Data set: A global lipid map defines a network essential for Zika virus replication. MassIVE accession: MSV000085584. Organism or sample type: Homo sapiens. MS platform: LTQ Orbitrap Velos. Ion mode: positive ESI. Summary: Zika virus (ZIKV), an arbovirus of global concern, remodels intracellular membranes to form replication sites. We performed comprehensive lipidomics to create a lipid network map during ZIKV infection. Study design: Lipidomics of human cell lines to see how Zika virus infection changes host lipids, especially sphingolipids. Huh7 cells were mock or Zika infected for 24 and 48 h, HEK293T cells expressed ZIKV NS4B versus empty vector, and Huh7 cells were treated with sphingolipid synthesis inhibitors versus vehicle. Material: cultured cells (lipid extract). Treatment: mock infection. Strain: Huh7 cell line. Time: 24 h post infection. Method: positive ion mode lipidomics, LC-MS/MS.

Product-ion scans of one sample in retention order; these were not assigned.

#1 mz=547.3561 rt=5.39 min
362.3117 = 29.3, 371.2004 = 11.2, 462.8291 = 19.2, 465.1111 = 11.0, 465.9582 = 8.9, 487.1740 = 50.4, 488.1835 = 25.2, 489.1461 = 18.4,
491.3610 = 7.2, 503.0210 = 6.5, 528.6202 = 11.7, 529.2332 = 28.9, 530.3464 = 100.0, 539.1995 = 10.8

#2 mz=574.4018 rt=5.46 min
444.3106 = 4.3, 487.2676 = 19.2, 489.2325 = 6.6, 492.2071 = 6.2, 507.5219 = 100.0, 515.1147 = 4.0, 529.9930 = 5.5, 556.4327 = 18.7,
557.4301 = 8.0, 565.3286 = 4.2

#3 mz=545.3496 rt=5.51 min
283.0975 = 4.8, 287.2381 = 13.1, 377.3638 = 9.9, 385.1977 = 9.4, 439.3518 = 9.9, 478.7682 = 100.0, 487.4272 = 6.2, 489.0970 = 7.0,
502.9389 = 11.1, 527.9597 = 14.3

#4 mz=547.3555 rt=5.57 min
271.0877 = 9.1, 362.3386 = 10.6, 415.2265 = 9.6, 416.7127 = 13.5, 463.0026 = 14.4, 465.1990 = 15.6, 487.3807 = 69.6, 488.2307 = 37.1,
489.0488 = 19.8, 502.9776 = 13.1, 529.3318 = 87.8, 530.3145 = 100.0, 538.3536 = 13.9, 540.9503 = 13.8

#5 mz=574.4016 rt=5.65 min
431.2345 = 42.0, 434.2597 = 16.1, 435.3708 = 19.7, 444.3149 = 26.4, 461.3991 = 66.4, 462.3704 = 37.9, 487.3134 = 100.0, 492.2110 = 17.7,
515.2701 = 40.8, 516.2168 = 24.6, 556.3729 = 56.2, 557.3832 = 25.1, 562.9325 = 18.9, 565.4661 = 19.3

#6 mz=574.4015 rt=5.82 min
251.8101 = 8.8, 381.1603 = 10.0, 389.4743 = 12.0, 410.7784 = 12.8, 411.7146 = 8.4, 431.2340 = 8.1, 487.2169 = 33.0, 520.5399 = 72.1,
524.7062 = 100.0, 548.3802 = 15.7, 556.4182 = 23.4, 557.3439 = 12.2, 559.2262 = 10.8, 565.8442 = 14.1

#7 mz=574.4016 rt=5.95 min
243.0862 = 5.7, 320.8863 = 7.1, 375.1646 = 5.9, 395.4250 = 6.6, 396.2507 = 8.9, 431.1719 = 31.3, 484.8621 = 12.9, 487.2379 = 100.0,
496.9666 = 9.9, 515.1550 = 10.0, 520.5609 = 15.1, 524.8412 = 16.6, 554.7454 = 9.3, 565.5134 = 16.8

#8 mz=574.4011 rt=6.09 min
431.2352 = 17.1, 481.1586 = 77.6, 482.0523 = 19.6, 487.2455 = 100.0, 488.2212 = 14.0

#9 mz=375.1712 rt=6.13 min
263.0470 = 69.9, 319.1097 = 100.0, 375.1724 = 42.3

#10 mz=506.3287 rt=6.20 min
241.9008 = 5.5, 319.0975 = 7.2, 365.1087 = 6.0, 375.1493 = 7.2, 376.1726 = 50.3, 377.1791 = 43.6, 394.8116 = 5.6, 409.0784 = 6.2,
418.8049 = 5.4, 431.2232 = 8.8, 432.2386 = 32.7, 433.2411 = 100.0, 457.5283 = 6.8, 489.3026 = 71.7

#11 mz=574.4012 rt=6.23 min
389.4283 = 5.9, 402.3324 = 4.1, 431.2883 = 32.6, 481.1031 = 49.2, 481.8209 = 29.6, 487.3862 = 100.0, 501.7024 = 6.1, 516.2285 = 4.6

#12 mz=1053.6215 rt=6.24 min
509.2211 = 93.0, 567.3547 = 46.9, 585.1524 = 12.6, 994.8554 = 10.6, 995.5378 = 100.0, 997.2587 = 12.5, 998.5589 = 7.6

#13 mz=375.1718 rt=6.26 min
263.0471 = 43.4, 319.1097 = 100.0, 375.1723 = 64.6

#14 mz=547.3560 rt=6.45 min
208.0620 = 28.5, 341.1775 = 7.3, 371.1674 = 16.3, 462.3847 = 11.7, 463.2159 = 16.3, 465.0397 = 13.7, 485.2674 = 7.1, 487.1906 = 19.6,
489.1059 = 20.4, 503.0445 = 7.6, 515.1968 = 8.3, 529.4620 = 41.8, 530.3809 = 100.0, 547.3614 = 52.0

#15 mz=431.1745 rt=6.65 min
215.0945 = 9.4, 241.1750 = 9.0, 271.1554 = 21.6, 279.0716 = 9.4, 318.9883 = 12.9, 335.1248 = 62.1, 353.2445 = 4.4, 375.0906 = 100.0

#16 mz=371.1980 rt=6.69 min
129.1038 = 21.1, 159.0005 = 38.2, 177.0991 = 9.5, 215.1201 = 100.0, 241.1825 = 15.6, 259.3074 = 61.0, 271.2570 = 9.2, 283.1794 = 11.9,
286.9629 = 11.5, 311.2532 = 16.1, 313.0581 = 11.3, 315.2290 = 11.8, 353.3632 = 37.1, 355.1229 = 23.4

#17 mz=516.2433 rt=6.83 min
258.2870 = 27.6, 416.3986 = 71.7, 417.3528 = 26.5, 431.0612 = 39.8, 438.8798 = 100.0, 445.5082 = 35.3, 457.3042 = 41.4, 498.4911 = 43.9,
499.4579 = 64.8

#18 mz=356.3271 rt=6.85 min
181.0538 = 10.9, 256.1128 = 11.3, 270.9268 = 8.9, 277.2577 = 12.4, 282.2975 = 43.0, 285.3297 = 21.7, 293.7404 = 17.6, 296.2514 = 26.0,
300.1618 = 18.5, 308.1547 = 12.5, 314.1284 = 9.1, 328.3227 = 12.7, 338.3573 = 63.3, 339.4082 = 100.0

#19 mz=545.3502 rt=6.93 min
438.9342 = 4.6, 460.9808 = 10.1, 463.0839 = 20.0, 467.9936 = 26.0, 473.4817 = 100.0, 474.1221 = 97.0, 485.2037 = 14.3, 486.1118 = 6.8,
487.1679 = 16.0, 501.1219 = 5.7, 502.1164 = 4.8, 514.9371 = 4.7, 527.3030 = 25.9, 528.2724 = 8.4

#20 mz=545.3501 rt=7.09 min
359.1596 = 100.0, 359.9351 = 6.1, 385.1454 = 8.6, 460.0556 = 7.9, 460.9545 = 15.4, 461.9225 = 10.9, 473.7404 = 5.9, 485.1865 = 28.8,
487.1382 = 21.5, 501.0387 = 13.5, 526.4612 = 7.6, 527.4993 = 38.6, 528.5024 = 6.5, 539.2377 = 12.1

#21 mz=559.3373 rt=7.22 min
128.9395 = 12.4, 387.4471 = 11.5, 388.2691 = 20.5, 421.4901 = 15.5, 473.9950 = 34.0, 475.0592 = 30.4, 477.1793 = 72.5, 478.0898 = 29.0,
488.0208 = 12.8, 488.7105 = 16.6, 499.1161 = 32.3, 501.1996 = 100.0, 541.4573 = 33.3, 542.4656 = 78.8

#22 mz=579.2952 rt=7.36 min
128.9535 = 14.5, 179.0470 = 4.7, 195.0415 = 5.6, 195.1656 = 4.9, 213.0520 = 39.6, 259.0129 = 66.4, 301.1417 = 5.0, 331.1306 = 37.9,
377.0912 = 31.7, 387.1925 = 36.2, 391.0106 = 6.3, 409.1176 = 74.3, 433.1535 = 50.5, 465.1802 = 100.0

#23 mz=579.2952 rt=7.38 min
301.0702 = 4.3, 409.0790 = 7.9, 465.1083 = 100.0, 521.2672 = 13.5, 523.2327 = 31.1

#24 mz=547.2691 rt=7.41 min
104.1068 = 6.7, 128.9539 = 14.0, 139.9649 = 4.2, 152.9950 = 5.3, 184.0733 = 100.0, 185.0778 = 16.5, 243.2874 = 5.0, 321.2638 = 4.8,
373.8929 = 4.3, 385.1829 = 4.3, 432.0768 = 4.1, 433.1515 = 10.5, 490.2155 = 6.9, 517.3063 = 4.2

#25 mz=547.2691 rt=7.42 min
184.0661 = 53.6, 185.1372 = 7.5, 433.2512 = 5.2, 462.1971 = 11.1, 465.2228 = 7.2, 487.2320 = 32.2, 488.2485 = 11.5, 489.2134 = 15.9,
490.2686 = 15.1, 491.3308 = 7.6, 528.4522 = 44.5, 529.4783 = 100.0, 530.4011 = 48.8, 540.9212 = 4.6

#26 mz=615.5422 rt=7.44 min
364.2471 = 4.7, 415.2067 = 7.7, 416.2184 = 9.1, 460.4005 = 8.4, 476.3805 = 35.8, 502.4303 = 14.7, 503.4061 = 100.0, 504.3857 = 7.3,
598.4073 = 5.7, 615.5345 = 46.8

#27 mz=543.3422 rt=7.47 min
436.8658 = 15.7, 461.3002 = 11.1, 485.2539 = 18.0, 487.1564 = 100.0

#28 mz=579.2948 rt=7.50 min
301.1091 = 25.6, 435.2316 = 4.2, 464.3454 = 8.9, 465.1961 = 100.0, 494.1296 = 5.9, 495.1628 = 8.1, 497.1787 = 10.8, 519.2946 = 15.7,
521.1066 = 62.5, 522.3029 = 9.1, 523.1886 = 80.8, 561.3653 = 5.3

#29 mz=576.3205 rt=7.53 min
104.1068 = 49.6, 111.9261 = 5.9, 175.7915 = 5.8, 199.7759 = 6.3, 200.9763 = 7.5, 242.2469 = 5.6, 377.0914 = 29.1, 411.2915 = 5.7,
429.4008 = 6.2, 433.1545 = 84.8, 459.2479 = 100.0, 492.4229 = 7.6, 518.3198 = 32.4, 566.2812 = 6.6

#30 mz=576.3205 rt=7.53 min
349.2202 = 4.3, 432.5042 = 5.1, 433.1658 = 82.6, 517.5554 = 14.2, 518.3289 = 100.0, 559.3515 = 5.1

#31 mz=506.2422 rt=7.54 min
419.1909 = 8.7, 446.4531 = 6.6, 447.3824 = 4.4, 488.0966 = 4.9, 489.2213 = 100.0, 498.1106 = 6.1

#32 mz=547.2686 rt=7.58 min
184.1596 = 12.3, 433.3068 = 4.2, 462.7558 = 6.8, 487.3659 = 24.2, 489.2447 = 4.1, 491.1041 = 100.0, 528.4456 = 12.4, 529.4128 = 58.3,
530.4371 = 23.0, 537.9914 = 7.7

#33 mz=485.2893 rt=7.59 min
133.0837 = 100.0, 139.1517 = 4.1, 147.0657 = 10.1, 169.0790 = 15.7, 187.0884 = 5.4, 279.1848 = 4.0, 333.1945 = 16.4, 335.1855 = 7.9,
351.2174 = 37.5, 467.2741 = 4.9

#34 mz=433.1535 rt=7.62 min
215.1538 = 12.3, 223.0569 = 7.6, 244.9726 = 10.0, 271.1822 = 7.6, 279.0938 = 31.3, 321.0466 = 29.5, 335.1656 = 62.2, 377.0943 = 100.0,
433.1585 = 11.5

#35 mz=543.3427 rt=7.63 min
378.8090 = 4.7, 485.2970 = 17.4, 487.1906 = 100.0, 534.9315 = 10.5

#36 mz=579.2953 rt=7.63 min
104.1069 = 35.4, 128.9537 = 9.1, 195.0423 = 7.3, 213.0524 = 38.3, 252.1802 = 7.1, 259.0131 = 100.0, 310.7678 = 6.7, 319.8514 = 8.1,
327.9961 = 7.3, 409.1171 = 12.9, 437.2029 = 14.4, 460.2523 = 11.8, 465.1790 = 51.5, 503.3564 = 7.5

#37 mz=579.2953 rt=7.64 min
465.1542 = 100.0, 497.1704 = 8.3, 518.7747 = 4.9, 519.4445 = 10.5, 520.4009 = 15.3, 521.2468 = 39.3, 522.3117 = 5.4, 523.2336 = 76.6,
560.9222 = 5.7

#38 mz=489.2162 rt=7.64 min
128.9536 = 5.8, 147.0207 = 7.2, 321.0282 = 45.2, 377.0912 = 100.0, 433.1547 = 24.8, 489.2165 = 70.8

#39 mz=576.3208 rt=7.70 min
433.2700 = 36.5, 491.1060 = 18.2, 494.0045 = 9.0, 495.2179 = 26.0, 515.2751 = 8.9, 517.2488 = 10.4, 518.3169 = 100.0, 519.1794 = 11.5,
520.2366 = 36.0, 533.0889 = 6.6, 557.9666 = 9.8, 558.6033 = 18.6, 559.4958 = 25.7, 561.6255 = 13.7

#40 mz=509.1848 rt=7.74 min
215.1611 = 4.4, 230.2904 = 8.6, 271.2108 = 10.0, 279.0828 = 11.5, 321.1035 = 13.1, 335.1332 = 35.2, 397.1215 = 9.3, 427.0417 = 4.7,
453.1256 = 100.0, 491.2985 = 8.8

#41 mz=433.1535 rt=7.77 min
215.1948 = 10.7, 222.9918 = 6.9, 244.9447 = 8.7, 271.1409 = 10.5, 279.0658 = 25.9, 320.9755 = 32.7, 335.1311 = 56.1, 377.0221 = 100.0,
378.0731 = 4.2, 415.1801 = 6.0, 416.2862 = 7.9

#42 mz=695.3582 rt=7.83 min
226.1291 = 39.9, 329.8504 = 39.2, 583.4490 = 100.0, 609.9507 = 91.1, 633.4831 = 34.8, 634.6389 = 44.6, 635.6845 = 36.8, 636.6591 = 36.7,
637.3799 = 69.2, 651.0223 = 61.3, 658.1171 = 59.0, 663.5480 = 41.8, 672.9934 = 33.2, 677.6135 = 62.4

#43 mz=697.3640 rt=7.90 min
599.5087 = 6.1, 637.2568 = 49.6, 638.2391 = 14.3, 659.2568 = 100.0, 660.3245 = 27.0, 679.5715 = 6.5

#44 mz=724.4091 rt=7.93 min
626.7599 = 6.4, 637.3787 = 100.0, 638.4973 = 13.6, 642.2402 = 5.5, 706.7581 = 13.3, 707.5440 = 17.3

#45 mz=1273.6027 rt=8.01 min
525.1370 = 16.5, 581.2238 = 43.1, 637.2910 = 100.0

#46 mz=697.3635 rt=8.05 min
599.6785 = 4.3, 615.2064 = 4.5, 637.3879 = 62.5, 638.3583 = 45.2, 639.3080 = 7.0, 659.3928 = 100.0, 660.3915 = 22.4, 680.5746 = 4.0

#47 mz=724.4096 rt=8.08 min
637.4089 = 100.0, 639.2869 = 26.7, 640.0854 = 18.6, 642.9922 = 27.7, 664.6859 = 22.3, 665.4971 = 49.7, 666.4421 = 23.4, 667.3177 = 26.1,
668.5181 = 31.3, 675.4112 = 27.5, 688.4675 = 19.5, 690.5228 = 39.6, 707.5104 = 39.4, 724.4072 = 51.8

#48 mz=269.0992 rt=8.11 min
99.0856 = 13.9, 129.1624 = 7.4, 145.0738 = 9.3, 169.0491 = 6.6, 187.2405 = 9.6, 210.2110 = 16.1, 211.1938 = 8.9, 215.2087 = 7.0,
223.2567 = 15.2, 233.2361 = 31.6, 237.0656 = 6.7, 241.2539 = 7.1, 251.2822 = 100.0, 252.2270 = 20.6

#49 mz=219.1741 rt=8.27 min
83.0996 = 10.6, 100.0699 = 10.9, 121.1312 = 19.9, 135.9499 = 5.6, 149.1256 = 100.0, 160.0349 = 13.0, 163.1745 = 69.4, 178.0119 = 26.2,
180.9238 = 5.0, 191.2205 = 8.6, 195.0749 = 8.1

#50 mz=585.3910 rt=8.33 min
128.9534 = 6.7, 133.0861 = 20.1, 134.0894 = 4.9, 177.1127 = 5.1, 219.1745 = 83.4, 220.1778 = 100.0, 221.1809 = 38.6, 372.2306 = 4.4

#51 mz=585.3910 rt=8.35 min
219.1422 = 88.0, 220.1352 = 100.0, 221.1635 = 38.2, 371.2328 = 31.5, 372.2349 = 35.3, 500.0164 = 4.7, 503.1246 = 7.3, 512.3533 = 5.0,
525.1264 = 4.6, 527.0585 = 5.0, 567.6849 = 7.9, 568.5141 = 34.3

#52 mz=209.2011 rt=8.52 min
100.1359 = 21.0, 139.1401 = 68.6, 149.0419 = 92.7, 151.1838 = 12.9, 166.1441 = 8.2, 167.0542 = 50.7, 182.2138 = 64.4, 191.1620 = 100.0,
192.0968 = 7.0

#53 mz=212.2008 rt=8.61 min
83.1168 = 6.2, 123.1436 = 12.9, 128.1578 = 7.3, 138.0981 = 7.3, 140.0161 = 6.4, 141.1582 = 62.3, 152.1227 = 25.4, 153.1535 = 100.0,
154.1971 = 15.9, 155.1425 = 6.1, 194.1304 = 32.7

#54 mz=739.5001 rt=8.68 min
170.0561 = 8.3, 213.1248 = 3.1, 219.1745 = 30.8, 303.1663 = 11.9, 521.3328 = 32.3, 532.2744 = 1.3, 533.2802 = 2.9, 548.2742 = 3.9,
549.2759 = 9.1, 682.3441 = 1.4, 683.3477 = 3.7, 739.4963 = 100.0

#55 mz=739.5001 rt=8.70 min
219.1655 = 27.8, 303.1417 = 24.0, 521.3437 = 100.0, 522.4367 = 10.4, 533.3041 = 10.0, 548.3808 = 9.4, 549.2974 = 23.7, 550.3274 = 6.1,
655.2321 = 4.1, 683.4769 = 11.2, 721.6014 = 5.7

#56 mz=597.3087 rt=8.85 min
133.0798 = 11.8, 284.7789 = 13.8, 331.2456 = 13.1, 350.8686 = 11.3, 455.2117 = 100.0, 507.5105 = 20.8, 512.0347 = 36.3, 515.2425 = 52.0,
519.3694 = 12.5, 537.2417 = 37.2, 538.6697 = 20.6, 539.2972 = 29.5, 561.5845 = 16.1, 565.4951 = 20.0

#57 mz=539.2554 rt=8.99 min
158.9898 = 43.7, 175.0557 = 15.5, 231.0168 = 32.5, 253.1454 = 22.5, 454.0110 = 9.3, 454.9612 = 11.5, 457.1498 = 25.5, 479.2241 = 11.1,
481.2247 = 12.9, 483.1386 = 100.0, 498.1613 = 8.5, 520.4941 = 7.3, 521.4344 = 17.0, 522.3049 = 15.1

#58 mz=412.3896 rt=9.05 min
128.9534 = 57.8, 189.0158 = 36.5, 229.8124 = 13.6, 295.1946 = 82.4, 301.1418 = 100.0, 313.2057 = 34.3, 317.9700 = 14.9, 323.1678 = 14.7,
395.4023 = 25.2, 404.2507 = 14.4

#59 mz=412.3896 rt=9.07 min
273.0486 = 9.3, 281.1965 = 7.9, 295.2916 = 25.8, 301.0734 = 45.9, 326.9604 = 15.9, 352.2997 = 9.9, 353.2762 = 100.0, 354.2739 = 53.6,
355.1976 = 8.3, 356.2618 = 18.4, 371.2668 = 54.2, 390.0898 = 8.1, 394.4060 = 20.9, 395.3441 = 31.2

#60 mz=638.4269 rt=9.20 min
165.0308 = 12.1, 297.1248 = 7.4, 298.1277 = 4.6, 353.1878 = 46.3, 354.1912 = 61.4, 525.2212 = 6.5, 526.2247 = 18.7, 581.2814 = 13.8,
582.1984 = 4.7, 582.2855 = 100.0
